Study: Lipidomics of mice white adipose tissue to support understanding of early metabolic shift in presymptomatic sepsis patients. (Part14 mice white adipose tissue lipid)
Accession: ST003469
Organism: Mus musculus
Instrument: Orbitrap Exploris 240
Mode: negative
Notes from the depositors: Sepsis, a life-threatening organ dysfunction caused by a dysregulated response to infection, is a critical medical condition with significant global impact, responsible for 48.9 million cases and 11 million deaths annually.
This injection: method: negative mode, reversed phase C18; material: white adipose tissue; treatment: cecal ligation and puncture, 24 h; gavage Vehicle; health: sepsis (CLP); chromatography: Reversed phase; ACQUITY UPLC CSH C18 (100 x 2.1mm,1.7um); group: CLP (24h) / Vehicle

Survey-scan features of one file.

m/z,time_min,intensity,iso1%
1032.091,8.12,6.0e6,68
223.028,8.12,5.3e6,-
1030.093,8.12,4.4e6,81
387.097,8.12,1.8e6,28
1045.118,8.12,1.6e6,-
297.047,8.12,1.5e6,20
978.231,8.12,1.2e6,67
1025.195,8.13,2.1e6,41
1023.196,8.15,6.6e6,-
1040.122,8.18,5.9e6,-
764.523,8.20,7.0e6,49
947.181,8.23,4.9e6,79
835.188,8.23,3.3e6,-
815.178,8.23,1.2e6,72
743.139,8.24,3.9e7,71
869.165,8.24,3.6e6,82
789.144,8.24,2.9e6,70
896.185,8.24,1.8e6,79
903.152,8.24,1.5e6,79
797.604,8.25,6.0e6,48
932.106,8.25,4.4e6,84
922.077,8.25,1.9e6,88
833.189,8.26,5.3e6,75
836.187,8.26,1.8e6,47
714.508,8.32,8.0e6,44
567.088,8.32,1.4e6,47
810.565,8.33,3.1e6,48
667.141,8.35,1.8e6,65
746.512,8.39,1.2e7,49
740.523,8.57,1.1e7,47
772.528,8.64,1.5e6,51
816.575,8.93,1.7e6,49
774.325,9.03,2.2e6,43
1086.129,9.04,1.2e6,95
784.353,9.04,1.2e6,49
703.496,9.05,1.2e6,37
1085.128,9.05,1.1e6,-
722.512,9.08,2.2e7,46
790.500,9.08,1.7e6,48
817.157,9.11,2.1e6,77
775.597,9.14,4.9e6,46
788.581,9.14,1.1e6,56
878.591,9.17,2.1e6,54
748.528,9.26,3.7e6,49
778.560,9.27,8.6e6,48
698.513,9.52,3.7e6,41
980.136,9.57,2.1e6,75
990.165,9.58,1.1e6,91
804.576,9.59,1.4e7,50
961.212,9.59,1.9e6,80
970.108,9.59,1.3e6,78
817.157,9.60,2.1e6,79
972.106,9.60,1.5e6,-
872.563,9.60,1.2e6,55
661.369,9.76,1.2e6,43
572.481,9.78,3.0e6,37
599.500,9.78,2.0e6,40
582.510,9.79,1.3e7,40
650.497,9.79,4.6e6,40
671.398,9.79,1.6e6,45
681.427,9.79,1.2e6,40
788.544,9.83,1.6e6,45
854.591,9.86,3.0e7,53
790.539,9.86,6.4e6,49
922.578,9.86,2.2e6,49
830.591,9.87,3.8e6,51
984.549,9.87,1.1e6,53
803.105,9.90,2.6e6,81
724.309,10.06,1.4e6,40
875.145,10.23,2.3e6,84
965.195,10.24,6.2e6,93
202.079,10.24,1.3e6,11
898.578,10.25,3.4e6,53
893.155,10.25,3.1e6,82
803.105,10.25,1.1e6,65
830.591,10.26,6.0e7,50
206.973,10.26,5.5e6,-
960.549,10.26,2.0e6,51
820.563,10.26,1.1e6,56
1025.161,10.35,4.3e6,96
716.523,10.37,1.9e6,42
856.606,10.38,1.2e6,54
750.325,10.43,1.1e6,42
743.139,10.53,3.4e6,66
1115.141,10.54,5.1e6,-
1104.112,10.54,2.9e6,98
1106.110,10.55,4.2e6,75
1099.214,10.55,1.8e6,49
1116.139,10.56,6.5e6,70
1095.216,10.58,5.6e6,95
1017.222,10.58,4.1e6,65
387.097,10.58,2.7e6,34
1042.242,10.58,2.4e6,-
1094.240,10.58,1.5e6,-
1029.250,10.59,1.1e7,-
1015.224,10.59,2.9e6,97
834.526,10.59,2.1e6,-
202.079,10.60,2.0e6,12
1025.253,10.61,3.6e7,98
1114.141,10.61,5.6e6,-
1124.169,10.61,4.2e6,95
1119.137,10.61,1.7e6,50
766.539,10.62,2.7e7,48
313.078,10.62,7.9e6,22
239.060,10.62,7.4e6,-
223.028,10.62,5.8e6,-
1030.249,10.62,5.0e6,41
1043.243,10.62,2.3e6,91
1093.240,10.62,1.4e6,-
240.059,10.62,1.1e6,10
835.529,10.63,1.1e6,33
742.539,10.67,3.4e6,48
896.496,10.67,1.3e6,-
1025.252,10.99,1.5e6,95
705.512,11.01,5.9e6,42
704.515,11.02,1.5e6,-
778.338,11.04,2.6e6,-
786.369,11.04,2.4e6,44
777.473,11.06,1.1e6,49
742.539,11.07,1.7e7,45
810.526,11.08,1.6e6,53
776.340,11.12,2.6e6,46
856.606,11.12,1.4e6,50
779.341,11.12,1.1e6,-
206.973,11.13,3.3e6,-
750.544,11.13,2.0e6,49
774.544,11.17,2.8e6,50
844.606,11.86,1.5e6,51
700.528,11.87,3.3e6,44
750.544,12.09,1.0e7,47
803.628,12.17,2.5e6,48
1011.200,12.17,1.1e6,86
1046.124,12.62,1.8e6,64
1044.126,12.62,1.5e6,85
1035.230,12.64,1.4e6,90
726.544,12.65,1.5e6,49
1054.155,12.67,1.5e6,85
855.659,12.68,2.2e6,52
832.607,12.70,7.1e6,49
1011.200,12.89,1.8e6,94
794.570,12.99,1.2e6,52
610.541,13.06,1.5e6,38
1079.188,13.10,2.0e6,94
965.195,13.12,9.3e6,94
875.145,13.12,3.8e6,79
752.341,13.13,2.1e6,48
762.369,13.14,1.4e6,47
681.512,13.15,5.4e6,42
680.515,13.15,1.2e6,-
593.122,13.16,1.6e6,58
1180.125,13.20,3.3e6,85
1091.242,13.21,6.5e6,76
1089.242,13.21,5.0e6,103
1190.158,13.21,4.8e6,65
1169.249,13.21,3.9e6,90
1188.159,13.21,3.5e6,98
1198.188,13.21,3.5e6,109
241.056,13.21,3.4e6,-
1116.269,13.21,2.6e6,108
1178.124,13.21,2.0e6,100
1099.271,13.22,1.2e8,104
239.060,13.22,3.6e7,-
223.028,13.22,2.8e7,-
313.078,13.22,1.3e7,21
387.097,13.22,6.1e6,36
240.059,13.22,5.1e6,8
224.027,13.22,3.6e6,9
1167.257,13.22,3.2e6,102
225.025,13.22,2.8e6,-
1115.210,13.22,2.5e6,88
297.047,13.22,2.1e6,27
858.622,13.22,1.9e6,54
203.087,13.22,1.7e6,-
202.079,13.23,5.4e6,15
1071.167,13.23,4.6e6,85
965.195,13.24,2.2e7,87
875.144,13.24,7.7e6,85
803.105,13.24,1.7e6,63
744.554,13.25,2.1e7,43
812.542,13.25,2.6e6,49
1086.220,13.25,2.4e6,94
1085.219,13.25,2.1e6,-
707.528,13.26,7.5e6,40
653.491,13.26,3.5e6,44
636.557,13.26,2.7e6,45
706.530,13.26,1.6e6,-
249.978,13.26,1.1e6,-
778.356,13.27,1.3e6,44
770.570,13.27,1.1e6,61
1011.200,13.28,6.0e6,94
1085.129,13.28,2.0e6,105
893.156,13.28,1.7e6,90
843.659,13.30,1.4e6,57
1162.218,13.30,1.2e6,100
817.644,13.31,2.5e6,46
1080.188,13.33,1.2e6,-
1025.162,13.42,1.8e7,92
1139.154,13.42,2.1e6,103
873.670,13.42,1.4e6,52
778.575,13.43,3.7e6,44
